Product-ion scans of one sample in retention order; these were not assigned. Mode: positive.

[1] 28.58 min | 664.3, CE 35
400.3 82
401.3 63
539.5 185
540.3 651
541.2 452
542.2 95
599.2 42
600.2 82
631.2 404
632.3 999

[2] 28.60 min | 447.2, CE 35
213.2 235
214.1 490
272.1 79
287.1 388
298.0 51
315.4 255
316.1 487
345.3 216
359.2 391
389.2 999

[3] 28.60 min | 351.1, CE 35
143.0 145
201.2 779
229.1 93
247.0 221
264.9 57
333.1 999
335.2 49
342.0 50

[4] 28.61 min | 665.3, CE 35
401.3 115
540.4 217
541.3 818
542.2 335
543.3 40
601.4 103
632.4 520
633.3 999

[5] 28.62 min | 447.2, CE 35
213.1 207
214.1 512
272.1 78
287.1 424
298.0 45
315.4 303
316.1 460
345.3 224
359.1 396
389.3 999

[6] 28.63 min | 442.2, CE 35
143.1 52
153.5 64
176.9 154
178.1 57
195.2 86
196.2 55
201.1 153
202.2 98
213.0 52
231.0 143
232.1 116
247.0 250
248.2 259
249.0 635
250.0 478
275.2 82
276.1 262
277.0 388
294.1 121
295.1 90
299.4 78
300.3 66
316.8 82
317.8 324
332.7 48
334.1 87
336.0 91
351.0 620
352.0 999
354.1 59
355.2 278
369.0 360
369.9 341
407.6 67
425.6 266

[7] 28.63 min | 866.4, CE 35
493.5 188
505.2 227
546.4 80
686.8 614
716.1 343
790.2 306
822.5 999
836.2 373
849.0 199

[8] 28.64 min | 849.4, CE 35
361.9 100
438.2 558
686.7 841
831.5 999

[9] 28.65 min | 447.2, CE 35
213.1 237
214.0 532
272.0 73
287.1 402
298.0 51
315.4 243
316.1 503
345.2 224
359.2 427
389.2 999

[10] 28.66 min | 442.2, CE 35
153.1 50
176.8 104
177.9 64
195.1 71
196.2 68
201.1 165
202.0 100
212.5 48
213.1 59
231.0 104
232.0 91
247.0 227
248.2 279
249.0 497
250.0 467
266.1 80
275.5 201
276.1 272
276.9 309
294.2 184
295.0 166
300.1 91
305.0 50
317.0 202
318.0 450
333.2 84
334.2 133
336.0 56
350.9 739
352.1 999
354.0 94
355.0 243
368.9 318
370.0 440
407.2 51
425.6 290

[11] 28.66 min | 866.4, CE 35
492.3 389
510.3 115
626.2 294
822.4 493
844.2 999

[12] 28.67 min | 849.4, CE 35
361.3 854
687.5 517
805.4 115
833.0 999

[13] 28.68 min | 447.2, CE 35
213.1 210
214.1 548
272.0 82
287.2 420
298.2 44
315.2 229
316.0 587
345.3 249
359.2 428
389.2 999

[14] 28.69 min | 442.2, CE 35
143.0 52
177.0 142
178.1 75
201.1 245
202.1 68
219.1 88
231.0 112
232.2 91
247.1 277
248.1 272
249.0 746
250.0 499
266.2 54
275.2 114
276.1 436
277.0 322
282.1 60
294.0 120
295.0 84
300.0 92
304.9 57
306.0 61
317.2 203
318.0 288
334.0 178
335.8 114
350.1 62
351.0 707
352.0 999
353.9 61
355.1 293
368.4 182
369.2 342
370.1 325
425.2 219
425.9 188

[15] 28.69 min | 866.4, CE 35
497.7 285
532.4 841
642.0 273
702.5 308
804.5 449
820.5 999
837.1 344

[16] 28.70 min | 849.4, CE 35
269.3 304
280.9 107
299.4 124
317.2 64
343.3 55
361.2 999
541.4 105
582.4 142
600.6 131
601.3 99
673.2 160
674.5 81
688.1 308
715.6 190
747.4 152
759.4 57
761.7 152
773.5 321
803.7 89
805.5 165
819.7 149
831.6 107

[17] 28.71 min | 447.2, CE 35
213.2 218
214.1 493
272.0 103
287.1 383
298.1 50
315.4 281
316.1 443
345.3 213
359.2 378
389.3 999

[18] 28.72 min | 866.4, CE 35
344.9 59
467.2 154
477.5 127
500.7 177
502.6 229
547.8 194
586.3 58
598.9 245
625.1 124
642.1 223
687.5 166
691.3 139
704.0 78
735.5 120
750.5 120
760.1 68
806.4 70
822.6 999
823.6 118
830.5 107
836.4 106
850.4 97

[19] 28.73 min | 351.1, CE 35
115.1 42
143.1 91
201.0 716
229.1 79
247.1 196
265.2 44
269.3 45
307.2 53
329.3 165
333.1 999

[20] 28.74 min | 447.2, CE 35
213.3 275
214.1 473
271.9 102
287.1 396
298.0 68
315.3 211
316.1 540
345.3 254
359.2 389
389.2 999

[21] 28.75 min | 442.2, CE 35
159.3 53
172.2 51
176.9 123
178.1 68
201.1 119
202.2 110
231.2 117
232.1 111
247.1 344
248.2 332
249.0 763
250.0 548
266.5 90
275.3 69
276.0 313
277.0 476
294.2 153
295.1 102
298.9 74
300.0 136
312.1 73
317.1 227
318.1 361
333.2 108
333.9 98
336.1 71
350.2 108
351.1 637
352.0 999
354.1 131
355.2 254
369.1 365
369.9 461
399.3 101
425.2 164
425.9 146

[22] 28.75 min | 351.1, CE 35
143.1 81
201.1 641
229.2 73
247.2 181
269.3 43
293.2 63
307.3 52
313.0 50
315.2 42
329.3 572
333.1 999
342.0 64

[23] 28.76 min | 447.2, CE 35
213.1 169
214.1 493
215.1 293
272.0 73
273.0 54
287.1 276
288.1 225
315.3 126
316.3 460
317.1 391
345.3 86
346.4 205
359.2 153
360.3 373
389.5 255
390.2 999

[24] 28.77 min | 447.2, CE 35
213.1 213
214.0 504
272.0 93
287.1 398
298.0 51
315.2 190
316.0 558
345.3 249
359.3 354
389.2 999

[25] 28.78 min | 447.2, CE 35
213.1 168
214.0 411
215.1 247
272.0 78
273.1 60
287.1 231
288.2 251
315.3 129
316.1 349
317.0 431
345.4 57
346.4 192
359.3 128
360.2 328
389.4 280
390.2 999

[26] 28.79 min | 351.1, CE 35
143.2 58
201.1 500
229.1 82
247.1 84
269.2 117
277.3 52
289.0 49
289.6 56
290.4 47
291.3 76
292.5 46
293.3 72
305.2 47
306.3 55
307.2 133
315.1 71
323.2 75
329.4 809
333.2 999
334.5 53
335.1 78
342.0 59

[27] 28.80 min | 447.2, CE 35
213.2 208
214.1 465
272.2 74
287.1 382
298.0 42
315.4 239
316.2 431
345.2 222
359.1 385
389.2 999

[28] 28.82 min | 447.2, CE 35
213.1 157
214.0 459
215.0 224
272.1 48
273.0 43
287.1 187
288.2 252
298.9 45
315.3 167
316.3 496
317.1 342
345.2 48
346.2 203
359.2 161
360.2 373
389.4 263
390.3 999

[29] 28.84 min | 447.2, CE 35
213.1 157
214.1 408
271.9 91
287.1 342
315.4 243
316.1 394
345.3 181
359.2 387
389.2 999

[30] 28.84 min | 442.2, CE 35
176.8 132
177.8 81
195.2 95
201.1 160
202.1 70
231.1 165
232.2 80
247.1 249
248.3 277
249.1 469
250.1 583
275.5 268
276.2 288
277.1 309
294.1 118
295.2 114
299.0 106
300.1 174
305.7 89
317.0 191
318.0 338
319.3 70
332.9 98
333.9 169
335.1 110
351.0 759
352.0 990
354.3 96
355.1 266
368.9 390
369.8 449
399.4 380
407.2 69
411.2 999
425.2 695
426.1 70

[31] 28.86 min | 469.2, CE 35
163.3 65
164.8 95
203.1 128
219.9 58
221.0 399
235.1 79
247.1 57
249.0 100
285.2 199
299.2 56
309.2 145
325.3 187
337.3 89
338.2 237
342.9 184
345.3 62
360.9 439
365.2 92
367.2 113
377.1 368
378.9 327
381.2 150
383.2 82
388.2 248
393.2 82
394.3 140
395.0 834
405.3 93
409.1 60
411.3 105
413.0 308
423.2 339
425.2 246
433.3 108
450.7 999
451.4 697

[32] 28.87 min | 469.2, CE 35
164.9 70
203.3 60
221.0 279
231.0 63
247.2 49
249.0 77
285.3 45
299.4 60
325.3 87
337.5 43
338.2 52
343.1 101
360.4 47
361.2 192
367.3 60
377.1 274
378.9 257
381.1 64
383.1 57
388.3 127
393.3 41
395.0 905
405.3 57
411.4 42
413.0 251
423.3 104
425.3 150
433.3 93
450.4 145
451.1 999

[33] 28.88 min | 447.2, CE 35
213.1 102
214.2 143
287.1 156
315.3 202
316.1 314
345.2 92
359.2 242
389.3 999

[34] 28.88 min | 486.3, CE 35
362.2 44
450.9 80
454.2 179
468.2 134
469.0 999

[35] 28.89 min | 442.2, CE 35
247.1 42
249.0 102
250.0 79
319.2 83
321.3 49
351.0 109
352.0 106
368.9 59
370.0 71
399.3 50
411.2 999
425.2 382

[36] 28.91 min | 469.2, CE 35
164.9 78
220.4 59
221.1 243
231.1 48
249.2 48
285.3 85
325.1 114
338.1 69
343.1 108
360.4 88
361.1 279
377.1 273
378.3 88
378.9 236
388.3 82
394.3 63
394.9 890
411.4 46
412.5 87
413.1 168
423.3 85
425.4 87
433.2 43
450.3 205
451.0 999

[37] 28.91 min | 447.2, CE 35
213.1 70
214.1 52
287.1 78
315.4 181
316.1 270
345.3 54
359.2 201
389.2 999

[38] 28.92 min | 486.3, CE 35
450.9 86
454.2 145
468.9 999

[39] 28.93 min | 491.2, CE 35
287.1 999
315.9 45
359.3 57
360.1 95
389.3 96
403.2 276
433.3 287

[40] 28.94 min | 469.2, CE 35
165.0 72
213.0 51
220.9 271
231.1 48
249.0 50
285.3 105
325.3 132
337.2 66
338.0 59
343.1 107
361.2 298
377.1 383
378.4 54
379.0 204
383.1 50
393.0 58
394.4 220
395.1 709
412.9 262
423.3 46
425.2 180
433.2 78
450.3 130
450.9 999

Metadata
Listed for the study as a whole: Medicago truncatula, blank sample
MS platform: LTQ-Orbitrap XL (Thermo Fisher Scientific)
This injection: cultivar: Jemalong A17; tissue: shoot; organism: Medicago truncatula; treatment: 15N-labeled
Data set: Medicago truncatula shoot metabolite analysis using stable isotopes
